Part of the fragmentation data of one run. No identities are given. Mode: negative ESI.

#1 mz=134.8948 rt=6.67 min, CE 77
99.926 111
134.895 999

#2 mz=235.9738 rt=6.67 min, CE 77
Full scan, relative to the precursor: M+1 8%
51.951 155
59.014 999
63.278 188
67.645 208
73.561 168
136.232 160
147.542 183
155.771 186

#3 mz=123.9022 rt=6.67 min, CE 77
46.517 68
84.725 88
86.949 73
123.902 999

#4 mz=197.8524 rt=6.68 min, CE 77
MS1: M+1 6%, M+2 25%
45.993 33
52.035 33
61.988 999
169.961 33
176.087 32

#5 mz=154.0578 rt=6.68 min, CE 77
48.000 999
105.052 33

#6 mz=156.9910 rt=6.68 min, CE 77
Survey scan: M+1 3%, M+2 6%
59.014 999
64.905 60
146.893 56

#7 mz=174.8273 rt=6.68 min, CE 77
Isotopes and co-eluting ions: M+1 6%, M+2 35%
98.111 61
174.829 999

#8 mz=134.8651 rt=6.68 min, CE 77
92.042 26
99.926 112
134.866 999

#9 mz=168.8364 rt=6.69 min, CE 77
103.461 26
128.428 21
165.905 21
168.837 999

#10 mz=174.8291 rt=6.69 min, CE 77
43.540 78
47.509 73
48.355 61
52.170 63
61.943 73
64.978 55
76.416 64
169.504 63
174.829 999

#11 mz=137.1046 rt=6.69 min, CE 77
88.953 23
93.046 26
101.124 24
137.105 999

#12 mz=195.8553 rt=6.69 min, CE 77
51.643 37
61.988 999
71.398 40
75.786 38
100.678 37

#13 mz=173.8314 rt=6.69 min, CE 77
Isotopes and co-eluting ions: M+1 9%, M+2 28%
150.325 467
173.832 999

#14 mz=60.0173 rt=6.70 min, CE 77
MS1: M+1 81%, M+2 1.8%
60.017 999

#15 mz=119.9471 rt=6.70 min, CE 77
52.061 84
52.900 69
61.989 999

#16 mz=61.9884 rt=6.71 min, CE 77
45.994 64
61.988 999

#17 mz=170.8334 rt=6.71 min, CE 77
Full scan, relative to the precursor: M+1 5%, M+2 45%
72.825 23
83.793 26
93.918 25
118.357 23
168.957 28
170.834 999

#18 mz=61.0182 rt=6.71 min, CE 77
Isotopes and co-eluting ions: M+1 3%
58.904 5
61.018 999

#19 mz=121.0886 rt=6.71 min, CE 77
42.345 12
44.934 14
63.625 17
121.089 999

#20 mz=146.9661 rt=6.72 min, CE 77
45.993 34
61.988 999

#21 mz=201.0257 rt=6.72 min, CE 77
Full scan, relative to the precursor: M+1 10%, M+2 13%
59.014 999
157.036 59
201.026 54

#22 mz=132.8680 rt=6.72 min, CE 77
43.877 25
51.841 23
67.148 24
101.277 23
132.868 999

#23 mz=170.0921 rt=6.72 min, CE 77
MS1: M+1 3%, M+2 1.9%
72.009 387
77.975 152
134.865 244
153.065 999
170.092 509

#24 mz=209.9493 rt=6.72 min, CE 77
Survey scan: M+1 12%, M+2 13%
61.988 999
95.995 79
100.863 76
129.988 88
209.951 90

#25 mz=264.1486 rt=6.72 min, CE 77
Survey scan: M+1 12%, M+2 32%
61.539 868
69.223 992
90.363 786
91.836 999

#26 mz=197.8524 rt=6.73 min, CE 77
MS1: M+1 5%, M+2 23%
51.058 42
58.910 36
61.988 999
116.072 75

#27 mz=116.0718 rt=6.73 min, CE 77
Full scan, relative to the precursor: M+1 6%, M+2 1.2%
102.801 18
116.072 999

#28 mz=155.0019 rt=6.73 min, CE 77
55.991 967
71.345 999
81.836 894

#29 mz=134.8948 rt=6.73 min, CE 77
48.005 38
99.926 131
134.895 999

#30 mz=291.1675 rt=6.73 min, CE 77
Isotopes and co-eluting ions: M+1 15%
53.353 886
90.258 764
108.282 999
115.728 767
258.320 776
273.599 826

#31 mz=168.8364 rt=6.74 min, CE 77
43.366 29
56.720 28
58.241 28
70.175 25
91.081 31
128.323 30
168.837 999

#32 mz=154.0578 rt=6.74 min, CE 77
45.264 31
48.000 999

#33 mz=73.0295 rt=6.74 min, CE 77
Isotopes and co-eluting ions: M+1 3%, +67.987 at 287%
64.904 28
73.030 999

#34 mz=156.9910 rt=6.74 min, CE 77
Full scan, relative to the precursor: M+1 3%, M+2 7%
40.140 59
41.682 54
44.253 59
56.427 62
59.014 999
123.173 65

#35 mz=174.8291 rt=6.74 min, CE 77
51.415 89
78.163 105
85.006 89
101.915 104
104.371 88
107.402 95
174.829 999

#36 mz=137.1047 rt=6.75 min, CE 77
40.980 15
137.105 999

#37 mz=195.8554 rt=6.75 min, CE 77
49.565 52
52.912 65
61.988 999
75.178 71
91.721 66
129.603 58

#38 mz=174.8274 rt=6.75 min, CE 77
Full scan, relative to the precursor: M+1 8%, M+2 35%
45.508 83
56.428 96
129.959 90
163.758 84
174.828 999

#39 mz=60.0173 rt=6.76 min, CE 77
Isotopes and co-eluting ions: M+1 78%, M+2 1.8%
60.017 999

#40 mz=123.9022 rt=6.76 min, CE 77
84.808 97
123.902 999

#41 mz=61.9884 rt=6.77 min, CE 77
45.994 62
61.988 999

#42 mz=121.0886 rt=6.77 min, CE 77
93.911 6
121.089 999

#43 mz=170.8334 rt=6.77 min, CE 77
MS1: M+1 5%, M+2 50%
43.768 32
61.920 37
81.914 28
170.834 999

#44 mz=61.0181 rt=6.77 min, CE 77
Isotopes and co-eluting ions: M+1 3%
61.018 999

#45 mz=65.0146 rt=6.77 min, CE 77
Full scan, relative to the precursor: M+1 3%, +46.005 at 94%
64.142 59
65.015 999

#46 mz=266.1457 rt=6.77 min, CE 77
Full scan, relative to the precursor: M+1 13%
53.081 862
54.027 999
131.983 926
213.947 912
245.055 857

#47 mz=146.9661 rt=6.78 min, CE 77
45.994 40
61.988 999

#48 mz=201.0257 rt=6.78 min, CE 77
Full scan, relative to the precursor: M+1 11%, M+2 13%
59.014 999
61.989 53
157.036 64
201.026 69

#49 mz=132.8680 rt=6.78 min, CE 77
41.539 17
43.558 19
132.868 999

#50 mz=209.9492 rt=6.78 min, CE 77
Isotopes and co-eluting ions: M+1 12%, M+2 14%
53.912 62
58.948 62
61.988 999
172.129 64
209.950 107

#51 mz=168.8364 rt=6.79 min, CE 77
40.345 31
69.123 37
108.348 33
149.933 34
168.837 999

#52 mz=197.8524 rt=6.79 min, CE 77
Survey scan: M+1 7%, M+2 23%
49.675 54
61.988 999
68.154 54
77.805 53
109.154 53
116.072 270

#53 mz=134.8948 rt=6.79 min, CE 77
41.980 22
99.926 142
134.895 999

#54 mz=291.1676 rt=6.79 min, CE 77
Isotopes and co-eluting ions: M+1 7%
60.281 899
85.190 999
93.095 831
99.074 912

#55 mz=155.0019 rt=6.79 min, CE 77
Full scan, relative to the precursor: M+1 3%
116.571 928
138.957 999

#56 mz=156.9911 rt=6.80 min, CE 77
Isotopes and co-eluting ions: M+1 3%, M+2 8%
56.086 65
57.811 66
59.014 999
84.473 62

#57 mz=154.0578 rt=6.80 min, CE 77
48.000 999
69.015 38
124.021 37
145.038 39
154.059 47

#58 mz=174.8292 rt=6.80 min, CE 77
45.159 93
58.338 131
82.169 88
86.293 86
91.112 115
103.027 83
174.828 999

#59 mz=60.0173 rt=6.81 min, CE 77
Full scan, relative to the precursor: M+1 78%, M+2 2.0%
60.017 999

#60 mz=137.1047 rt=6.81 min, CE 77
99.926 46
137.105 999

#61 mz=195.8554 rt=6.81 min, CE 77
56.954 70
61.989 999

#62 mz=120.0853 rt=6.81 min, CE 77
43.019 52
61.989 639
66.109 46
77.271 44
98.415 49
120.085 999

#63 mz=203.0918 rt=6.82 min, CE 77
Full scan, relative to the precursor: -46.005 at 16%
54.057 81
59.014 417
74.019 69
121.089 999
165.178 69
171.036 71

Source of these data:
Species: Escherichia coli
MS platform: Thermo Orbitrap Exploris 240
Strain: clinical isolate
Time: 0 h
Material: bacterial cell pellet
Treatment: untreated growth control
Title: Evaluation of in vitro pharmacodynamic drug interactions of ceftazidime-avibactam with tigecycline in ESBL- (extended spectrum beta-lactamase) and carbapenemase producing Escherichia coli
